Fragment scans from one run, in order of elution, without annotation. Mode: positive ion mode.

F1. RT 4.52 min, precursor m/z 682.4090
682.4077 999
537.2960 792
650.3792 790
345.2527 359
651.3805 355
538.2976 257
652.3905 206
539.3083 162
653.3967 126
288.1237 95
549.3621 94
135.0442 93
360.2735 69
346.2577 62
314.2691 62
342.2662 54
550.3672 52
555.2982 50
666.2084 46
667.4194 33
539.2827 32
245.1994 32
664.2253 32
296.2475 31
540.3218 30
651.2521 30
285.2302 29
665.2488 29

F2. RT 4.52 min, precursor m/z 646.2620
646.2553 999
614.2377 328
586.2402 259
615.2349 203
288.1213 198
630.2136 164
628.2384 138
614.3179 127
627.2790 126
628.2114 121
180.0669 118
631.2297 114
453.1803 108
510.1770 106
616.2531 104
306.1357 103
628.3068 102
516.1061 99
461.1975 96
154.0895 91
570.2386 90
629.2997 90
605.1778 89
563.2247 88

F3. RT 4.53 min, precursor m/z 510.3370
494.3463 999
236.1486 854
412.2648 433
495.3437 333
160.0759 210
469.2303 136
494.1786 133
368.2153 128
492.3127 124
494.3021 120
369.1640 99
495.3077 90
494.2107 84
382.1178 83
398.1532 79
492.2750 79
496.2212 77
468.2733 76
495.2192 73
495.3643 72
479.1930 72

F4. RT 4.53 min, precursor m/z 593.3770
493.2328 999
480.3037 572
493.2106 363
340.1550 312
577.2457 311
578.1715 310
309.0727 293
436.1792 286
494.2299 265
563.1821 254
422.1554 251
464.1757 244
561.0968 239
312.1247 227
380.1432 223
482.1844 223
576.1718 221
500.1653 218

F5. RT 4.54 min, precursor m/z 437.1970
250.1071 999
324.1436 920
363.1914 666
364.1945 220
421.2712 214
251.1088 202
86.0973 181
325.1466 167
167.0354 92
422.2908 79
419.2094 78
419.2632 76
283.1977 64
327.0796 64
232.0964 62
420.1679 58
391.1901 58
182.0481 56
222.1154 55
392.1468 54
420.2617 51
141.1041 51
403.2601 50

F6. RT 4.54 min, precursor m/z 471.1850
358.1290 999
397.1718 861
250.1058 800
120.0805 486
359.1319 467
301.1038 445
453.2659 411
455.2902 387
453.2988 369
341.0993 357
452.1850 328
452.2821 323
300.1232 308
455.1777 292
327.1326 265
354.1371 264
430.2726 256
179.0674 230
315.1190 229
454.1758 228
432.2657 216

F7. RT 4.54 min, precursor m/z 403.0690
344.2796 999
326.2684 804
280.2625 386
371.0747 365
298.2732 332
345.2804 216
343.0803 215
327.2718 149
287.0546 137
325.0695 117
308.2587 87
299.2761 84
372.0791 81
353.0646 73
269.0447 70
281.2624 67
259.0597 50
104.0350 49
301.0322 49
250.2502 49
297.0385 49
315.0854 49
297.0746 49
329.0315 48
268.2637 42
344.0830 39
319.0809 39
386.2627 31

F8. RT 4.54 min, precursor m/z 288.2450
180.1396 999
273.1625 277
269.0414 218
234.1820 188
271.1432 137
271.0590 131
181.1424 130
234.0724 123
244.1683 117
232.1307 109
251.0471 109
262.0879 107
180.0627 105
270.0501 104
259.0983 100
273.0395 95
248.0524 93

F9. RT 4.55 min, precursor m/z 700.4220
700.4147 999
345.2538 401
346.2585 69
682.4092 47
586.3397 45
555.3034 38
683.4078 22
682.3024 18
641.2579 17
587.3480 17
683.3629 17
109.0596 16
683.3228 15
681.3533 13
669.2368 13
505.3206 13
98.0650 13
588.3488 13
667.2353 13
685.3685 12
569.3383 12
667.3560 12
585.2278 12
346.1497 11
570.3262 11
247.1434 11
262.1047 11
684.2747 11

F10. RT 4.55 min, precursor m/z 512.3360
494.3589 999
236.1487 702
496.3604 665
494.3336 533
495.2773 408
335.1645 379
476.3504 346
495.3550 304
494.1930 276
496.1883 247
498.2475 243
495.2212 226
494.2239 190
371.1938 183
432.1410 175
388.1410 174
387.2180 167
433.1410 167
234.0997 165
137.0565 164
415.1521 163

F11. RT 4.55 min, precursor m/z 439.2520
421.2699 999
282.1846 311
422.2717 272
423.2889 237
281.1402 135
385.2107 134
421.1805 130
261.0734 127
281.1567 121
411.2821 118
311.1654 116
403.2643 114
267.1793 114
410.2387 114
398.1693 109
226.1197 105
423.1691 105

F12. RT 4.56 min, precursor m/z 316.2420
280.2638 999
298.2733 990
299.2755 228
281.2689 182
299.0539 128
299.1700 127
121.1004 110
262.2521 110
250.2440 75
268.2623 74
60.0447 66
279.1030 64
112.0795 61
222.2253 59
263.2569 56

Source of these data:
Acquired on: Xevo TQ MS
Run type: pooled QC
Study: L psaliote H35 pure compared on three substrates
